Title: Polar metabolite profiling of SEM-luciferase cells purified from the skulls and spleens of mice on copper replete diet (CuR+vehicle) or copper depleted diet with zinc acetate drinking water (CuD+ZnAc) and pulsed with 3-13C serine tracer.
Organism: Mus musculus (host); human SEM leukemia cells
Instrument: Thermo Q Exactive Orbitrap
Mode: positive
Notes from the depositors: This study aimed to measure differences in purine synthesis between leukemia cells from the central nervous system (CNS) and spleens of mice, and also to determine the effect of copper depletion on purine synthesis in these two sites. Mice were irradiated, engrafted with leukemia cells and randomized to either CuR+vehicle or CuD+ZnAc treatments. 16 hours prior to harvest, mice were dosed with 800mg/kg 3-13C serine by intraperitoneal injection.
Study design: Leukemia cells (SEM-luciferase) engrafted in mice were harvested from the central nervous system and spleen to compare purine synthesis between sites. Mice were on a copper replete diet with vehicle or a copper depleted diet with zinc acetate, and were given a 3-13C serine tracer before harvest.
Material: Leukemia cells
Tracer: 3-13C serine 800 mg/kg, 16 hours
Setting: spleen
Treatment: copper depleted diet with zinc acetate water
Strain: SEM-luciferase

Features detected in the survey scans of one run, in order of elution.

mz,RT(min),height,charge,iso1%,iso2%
146.044,6.19,1.6e5,-,-,-
472.310,6.19,1.5e5,-,-,-
163.132,6.19,1.5e5,-,-,-
174.127,6.19,1.4e5,-,-,-
128.034,6.19,1.3e5,-,-,-
126.102,6.21,3.0e5,-,-,-
428.059,6.21,2.6e5,-,-,-
752.484,6.21,2.2e5,-,-,-
747.576,6.21,2.1e5,-,-,-
169.169,6.21,2.1e5,-,-,-
389.012,6.21,2.1e5,-,-,-
460.028,6.21,1.9e5,-,-,-
137.059,6.21,1.8e5,-,-,-
349.060,6.21,1.8e5,-,-,-
199.059,6.21,1.3e5,-,-,-
221.110,6.23,8.2e5,-,-,-
319.050,6.23,8.1e5,-,-,-
209.043,6.23,6.6e5,-,-,-
768.522,6.23,4.5e5,-,-,-
547.093,6.23,3.2e5,-,-,-
129.064,6.23,2.2e5,-,-,-
156.080,6.23,2.0e5,-,-,-
171.089,6.23,1.8e5,-,-,-
336.151,6.23,1.6e5,-,-,-
658.476,6.23,1.5e5,-,-,-
577.061,6.23,1.5e5,-,-,-
412.368,6.25,8.2e5,-,-,-
127.075,6.25,7.8e5,-,-,-
301.042,6.25,6.8e5,-,-,-
118.065,6.25,6.0e5,-,-,-
702.979,6.25,5.5e5,1,37,-
113.023,6.25,4.8e5,-,-,-
171.074,6.25,4.6e5,-,-,-
173.081,6.25,4.2e5,-,-,-
555.079,6.25,4.0e5,-,-,-
159.112,6.25,3.9e5,-,-,-
144.096,6.25,3.7e5,-,-,-
117.138,6.25,3.3e5,-,-,-
121.064,6.25,3.0e5,-,-,-
201.050,6.25,2.7e5,-,-,-
358.351,6.25,2.5e5,-,-,-
343.243,6.25,2.4e5,-,-,-
150.112,6.25,2.2e5,-,-,-
266.076,6.25,2.1e5,-,-,-
704.545,6.25,1.8e5,-,-,-
262.056,6.25,1.5e5,-,-,-
288.067,6.25,1.5e5,-,-,-
72.044,6.25,1.4e5,-,-,-
300.057,6.25,1.3e5,-,-,-
156.074,6.27,8.2e5,-,-,-
720.557,6.27,2.6e5,-,-,-
162.008,6.27,2.1e5,-,-,-
569.075,6.27,1.8e5,-,-,-
167.033,6.27,1.7e5,-,-,-
450.144,6.27,1.4e5,-,-,-
97.076,6.29,6.3e5,-,-,-
242.170,6.29,1.5e5,-,-,-
87.091,6.29,1.5e5,-,-,-
307.028,6.31,9.6e5,-,-,-
142.095,6.31,5.0e5,-,-,-
445.128,6.31,4.5e5,-,-,-
263.087,6.31,2.9e5,-,-,-
506.224,6.31,2.7e5,-,-,-
750.375,6.31,2.6e5,-,-,-
207.016,6.31,2.0e5,-,-,-
144.157,6.31,1.7e5,-,-,-
117.067,6.31,1.7e5,-,-,-
254.102,6.31,1.7e5,-,-,-
156.138,6.31,1.7e5,-,-,-
214.226,6.31,1.5e5,-,-,-
282.123,6.31,1.5e5,-,-,-
387.070,6.31,1.5e5,-,-,-
370.313,6.31,1.5e5,-,-,-
146.081,6.33,1.0e6,-,-,-
445.357,6.33,6.6e5,-,-,-
156.074,6.33,5.6e5,-,-,-
301.021,6.33,5.6e5,-,-,-
309.126,6.33,3.2e5,-,-,-
326.071,6.33,3.2e5,-,-,-
708.482,6.33,3.1e5,-,-,-
813.653,6.33,2.8e5,1,57,-
185.044,6.33,2.2e5,-,-,-
267.040,6.33,1.8e5,-,-,-
294.106,6.33,1.7e5,-,-,-
85.028,6.33,1.3e5,-,-,-
178.158,6.33,1.2e5,-,-,-
242.207,6.33,1.1e5,-,-,-
161.091,6.35,3.2e5,-,-,-
808.553,6.35,2.4e5,-,-,-
402.108,6.35,2.2e5,-,-,-
224.056,6.35,1.9e5,-,-,-
445.310,6.35,1.8e5,-,-,-
112.075,6.35,1.8e5,-,-,-
498.053,6.35,1.7e5,-,-,-
512.383,6.35,1.6e5,-,-,-
228.050,6.35,1.3e5,-,-,-
162.104,6.37,6.1e5,-,-,-
367.031,6.37,4.0e5,-,-,-
281.130,6.37,3.6e5,-,-,-
435.194,6.37,3.1e5,-,-,-
438.196,6.37,3.0e5,-,-,-
371.094,6.37,2.3e5,-,-,-
175.147,6.37,2.1e5,-,-,-
256.087,6.37,2.1e5,-,-,-
226.125,6.37,1.9e5,-,-,-
256.221,6.37,1.6e5,-,-,-
193.001,6.37,1.5e5,-,-,-
382.323,6.37,1.3e5,-,-,-
286.239,6.39,6.6e5,-,-,-
220.078,6.39,4.2e5,-,-,-
198.075,6.39,3.2e5,-,-,-
426.346,6.39,3.1e5,-,-,-
209.100,6.39,2.5e5,-,-,-
159.149,6.39,2.0e5,-,-,-
164.055,6.39,1.7e5,-,-,-
370.149,6.39,1.7e5,-,-,-
155.106,6.39,1.7e5,-,-,-
440.918,6.41,8.7e5,1,21,-
410.352,6.41,7.6e5,-,-,-
230.182,6.41,7.4e5,-,-,-
163.109,6.41,4.0e5,-,-,-
278.078,6.41,3.3e5,-,-,-
621.406,6.41,2.5e5,-,-,-
192.086,6.41,2.0e5,-,-,-
162.056,6.41,2.0e5,-,-,-
114.066,6.41,1.9e5,-,-,-
274.095,6.41,1.8e5,-,-,-
114.110,6.41,1.7e5,-,-,-
449.312,6.41,1.7e5,-,-,-
129.102,6.41,1.7e5,-,-,-
102.091,6.41,1.5e5,-,-,-
366.281,6.41,1.3e5,-,-,-
164.116,6.42,6.1e5,-,-,-
162.117,6.42,6.0e5,-,-,-
171.076,6.42,5.6e5,-,-,-
156.101,6.42,1.7e5,-,-,-
343.243,6.42,1.5e5,-,-,-
200.127,6.42,1.4e5,-,-,-
122.071,6.44,5.5e5,-,-,-
162.102,6.44,3.5e5,-,-,-
150.075,6.44,2.0e5,-,-,-
769.525,6.44,1.8e5,-,-,-
368.080,6.44,1.7e5,-,-,-
250.172,6.44,1.4e5,-,-,-
163.132,6.44,1.4e5,-,-,-
428.360,6.46,6.3e5,-,-,-
273.246,6.46,2.6e5,-,-,-
489.332,6.46,1.8e5,-,-,-
444.283,6.48,3.0e5,-,-,-
329.034,6.48,3.0e5,-,-,-
144.065,6.48,2.9e5,-,-,-
243.044,6.48,2.7e5,-,-,-
316.050,6.48,2.2e5,-,-,-
768.558,6.48,2.0e5,-,-,-
736.509,6.48,1.6e5,-,-,-
128.953,6.48,1.6e5,-,-,-
156.987,6.48,1.4e5,-,-,-
399.373,6.48,1.3e5,-,-,-
186.148,6.48,1.3e5,-,-,-
188.127,6.48,1.2e5,-,-,-
140.081,6.50,7.4e5,-,-,-
97.076,6.50,7.3e5,-,-,-
165.086,6.50,7.1e5,-,-,-
137.082,6.50,6.8e5,-,-,-
136.086,6.50,6.1e5,-,-,-
234.093,6.50,6.1e5,-,-,-
154.097,6.50,5.4e5,-,-,-
173.091,6.50,5.2e5,-,-,-
125.070,6.50,5.1e5,-,-,-
165.113,6.50,3.7e5,-,-,-
113.071,6.50,3.3e5,-,-,-
166.097,6.50,3.3e5,-,-,-
125.082,6.50,3.2e5,-,-,-
207.122,6.50,2.7e5,-,-,-
152.070,6.50,2.5e5,-,-,-
148.086,6.50,2.4e5,-,-,-
168.076,6.50,2.0e5,-,-,-
228.119,6.50,1.4e5,-,-,-
230.135,6.50,1.4e5,-,-,-
275.152,6.50,1.3e5,-,-,-
702.506,6.50,1.2e5,-,-,-
275.066,6.54,7.3e5,-,-,-
386.113,6.54,3.5e5,-,-,-
385.055,6.54,3.4e5,-,-,-
342.087,6.54,2.1e5,-,-,-
203.061,6.54,1.8e5,-,-,-
389.150,6.54,1.4e5,-,-,-
247.082,6.54,1.3e5,-,-,-
142.086,6.54,1.2e5,-,-,-
274.180,6.54,1.1e5,-,-,-
165.018,6.54,1.0e5,-,-,-
345.065,6.56,2.7e5,-,-,-
185.164,6.56,2.0e5,-,-,-
347.043,6.56,1.6e5,-,-,-
296.086,6.56,1.2e5,-,-,-
442.339,6.58,2.2e5,-,-,-
512.383,6.58,1.4e5,-,-,-
97.076,6.60,9.2e5,-,-,-
140.081,6.60,5.7e5,-,-,-
85.076,6.60,5.5e5,-,-,-
174.997,6.60,3.5e5,-,-,-
428.059,6.60,3.4e5,-,-,-
213.121,6.60,2.9e5,-,-,-
429.264,6.60,2.3e5,-,-,-
87.091,6.60,2.3e5,-,-,-
144.101,6.60,2.2e5,-,-,-
144.138,6.60,1.6e5,-,-,-
136.112,6.60,1.6e5,-,-,-
240.103,6.60,1.5e5,-,-,-
137.065,6.60,1.2e5,-,-,-
178.158,6.60,1.2e5,-,-,-
324.276,6.60,1.2e5,-,-,-
90.055,6.60,1.1e5,-,-,-
214.089,6.60,1.1e5,-,-,-
294.072,6.62,5.3e5,-,-,-
302.232,6.62,4.3e5,-,-,-
236.994,6.62,3.0e5,-,-,-
247.123,6.62,2.9e5,-,-,-
268.131,6.62,2.7e5,-,-,-
134.081,6.62,2.3e5,-,-,-
363.076,6.62,2.2e5,-,-,-
411.355,6.62,2.2e5,-,-,-
375.072,6.62,2.1e5,-,-,-
413.371,6.62,2.1e5,-,-,-
255.003,6.62,2.0e5,-,-,-
407.089,6.62,1.9e5,-,-,-
277.031,6.62,1.7e5,-,-,-
118.090,6.62,1.5e5,-,-,-
277.080,6.62,1.4e5,-,-,-
384.291,6.62,1.3e5,-,-,-
174.127,6.62,1.2e5,-,-,-
199.143,6.62,1.1e5,-,-,-
164.066,6.64,2.5e5,-,-,-
597.937,6.64,1.7e5,-,-,-
123.040,6.66,1.9e5,-,-,-
142.049,6.66,1.4e5,-,-,-
721.560,6.66,1.3e5,-,-,-
750.526,6.66,1.3e5,-,-,-
403.063,6.66,1.2e5,-,-,-
519.227,6.66,1.1e5,-,-,-
261.137,6.67,1.9e5,-,-,-
197.137,6.67,1.8e5,-,-,-
158.081,6.67,1.6e5,-,-,-
266.165,6.67,1.4e5,-,-,-
504.199,6.67,1.2e5,-,-,-
350.289,6.67,1.2e5,-,-,-
210.183,6.67,1.1e5,-,-,-
97.076,6.71,7.9e5,-,-,-
140.081,6.71,6.3e5,-,-,-
137.082,6.71,6.1e5,-,-,-
151.097,6.71,5.1e5,-,-,-
136.086,6.71,4.7e5,-,-,-
216.083,6.71,1.5e5,-,-,-
145.099,6.73,2.7e5,-,-,-
309.029,6.73,2.1e5,-,-,-
147.022,6.73,1.9e5,-,-,-
168.157,6.73,1.9e5,-,-,-
769.525,6.73,1.6e5,-,-,-
709.483,6.73,1.5e5,-,-,-
251.982,6.73,1.5e5,-,-,-
167.045,6.73,1.4e5,-,-,-
472.311,6.73,1.4e5,-,-,-
457.295,6.73,1.4e5,-,-,-
370.313,6.73,1.3e5,-,-,-
432.362,6.73,1.2e5,-,-,-
116.074,6.73,1.2e5,-,-,-
473.236,6.73,1.2e5,-,-,-
112.095,6.75,1.3e5,-,-,-
215.136,6.75,9.4e4,-,-,-
135.101,6.77,1.8e5,-,-,-
214.069,6.79,4.5e5,-,-,-
242.170,6.79,1.6e5,-,-,-
631.953,6.79,1.6e5,-,-,-
115.050,6.79,1.6e5,-,-,-
796.510,6.79,1.1e5,-,-,-
203.066,6.81,8.2e5,-,-,-
172.066,6.81,4.6e5,-,-,-
204.085,6.81,4.5e5,-,-,-
149.026,6.81,2.7e5,-,-,-
687.949,6.81,2.6e5,-,-,-
247.087,6.81,2.4e5,-,-,-
186.075,6.81,2.3e5,-,-,-
162.075,6.81,2.1e5,-,-,-
187.071,6.81,1.6e5,-,-,-
245.107,6.81,1.6e5,-,-,-
178.158,6.81,1.5e5,-,-,-
218.984,6.81,1.4e5,-,-,-
247.082,6.81,1.3e5,-,-,-
126.054,6.81,1.3e5,-,-,-
151.029,6.81,1.2e5,-,-,-
356.152,6.81,1.2e5,-,-,-
267.188,6.81,1.2e5,-,-,-
439.357,6.81,1.1e5,-,-,-
344.075,6.83,1.8e5,-,-,-
489.332,6.83,1.5e5,-,-,-
172.060,6.83,1.3e5,-,-,-
832.081,6.83,1.2e5,-,-,-
811.637,6.83,1.1e5,-,-,-
750.375,6.83,1.1e5,-,-,-
252.102,6.85,7.3e5,-,-,-
483.024,6.85,4.9e5,-,-,-
185.055,6.85,3.1e5,-,-,-
365.089,6.85,2.3e5,-,-,-
136.021,6.85,2.2e5,-,-,-
71.939,6.85,2.1e5,-,-,-
429.363,6.85,1.8e5,-,-,-
155.045,6.85,1.6e5,-,-,-
86.060,6.85,1.4e5,-,-,-
158.117,6.87,1.5e5,-,-,-
366.121,6.87,1.5e5,-,-,-
366.958,6.87,1.5e5,-,-,-
224.110,6.87,1.4e5,-,-,-
366.282,6.87,1.3e5,-,-,-
101.107,6.89,2.0e5,-,-,-
192.057,6.89,1.8e5,-,-,-
305.099,6.89,1.5e5,-,-,-
272.992,6.89,1.5e5,-,-,-
209.001,6.91,8.9e5,-,-,-
431.359,6.91,5.3e5,-,-,-
293.004,6.91,4.6e5,-,-,-
138.054,6.91,2.8e5,-,-,-
229.953,6.91,2.1e5,-,-,-
173.201,6.91,1.9e5,-,-,-
285.004,6.91,1.9e5,-,-,-
140.010,6.91,1.9e5,-,-,-
366.097,6.91,1.5e5,-,-,-
356.263,6.91,1.3e5,-,-,-
113.023,6.91,1.2e5,-,-,-
96.080,6.91,1.1e5,-,-,-
300.983,6.92,5.7e5,-,-,-
304.990,6.92,4.4e5,-,-,-
438.075,6.92,4.1e5,-,-,-
291.012,6.92,2.9e5,-,-,-
384.130,6.92,2.4e5,-,-,-
211.017,6.92,2.3e5,-,-,-
362.953,6.92,2.2e5,-,-,-
401.092,6.92,1.5e5,-,-,-
216.193,6.92,1.4e5,-,-,-
224.974,6.92,1.4e5,-,-,-
814.656,6.92,1.4e5,-,-,-
168.076,6.92,1.3e5,-,-,-
609.975,6.92,1.2e5,-,-,-
721.560,6.92,1.2e5,-,-,-
320.987,6.94,7.8e5,-,-,-
173.020,6.94,5.4e5,-,-,-
145.099,6.94,2.8e5,-,-,-
180.086,6.94,2.0e5,-,-,-
347.081,6.94,1.6e5,-,-,-
361.191,6.94,1.5e5,-,-,-
321.995,6.94,1.3e5,-,-,-
186.148,6.94,1.2e5,-,-,-
200.183,6.94,1.2e5,-,-,-
181.008,6.96,8.1e5,-,-,-
354.067,6.96,6.4e5,-,-,-
382.060,6.96,3.7e5,-,-,-
359.023,6.96,2.8e5,-,-,-
140.081,6.96,2.6e5,-,-,-
297.123,6.96,2.0e5,-,-,-
326.075,6.96,1.8e5,-,-,-
247.082,6.96,1.8e5,-,-,-
386.143,6.96,1.7e5,-,-,-
267.188,6.96,1.2e5,-,-,-
406.110,6.98,5.2e5,-,-,-
231.045,6.98,1.8e5,-,-,-
263.124,6.98,1.6e5,-,-,-
432.363,6.98,1.6e5,-,-,-
123.080,6.98,9.9e4,-,-,-
164.055,7.00,1.6e5,-,-,-
370.313,7.00,1.5e5,-,-,-
289.239,7.00,1.4e5,-,-,-
282.123,7.02,1.4e5,-,-,-
247.073,7.04,2.5e5,-,-,-
142.086,7.04,1.2e5,-,-,-
260.178,7.04,1.2e5,-,-,-
230.171,7.04,1.2e5,-,-,-
174.127,7.04,1.1e5,-,-,-
251.982,7.04,1.1e5,-,-,-
112.086,7.06,6.5e5,-,-,-
256.221,7.06,1.6e5,-,-,-
650.435,7.06,1.4e5,-,-,-
808.553,7.06,1.1e5,-,-,-
472.311,7.10,1.4e5,-,-,-
512.383,7.10,1.4e5,-,-,-
292.997,7.10,1.3e5,-,-,-
96.080,7.10,1.1e5,-,-,-
313.980,7.12,9.6e5,-,-,-
296.995,7.12,3.7e5,-,-,-
228.051,7.12,2.2e5,-,-,-
289.037,7.14,1.1e5,-,-,-
295.142,7.16,1.3e5,-,-,-
332.025,7.17,6.0e5,-,-,-
327.973,7.17,4.7e5,-,-,-
259.043,7.17,4.5e5,-,-,-
198.148,7.17,3.0e5,-,-,-
326.975,7.17,2.4e5,-,-,-
298.991,7.17,2.3e5,-,-,-
666.098,7.17,2.0e5,-,-,-
112.095,7.17,1.5e5,-,-,-
347.081,7.17,1.5e5,-,-,-
329.970,7.17,1.4e5,-,-,-
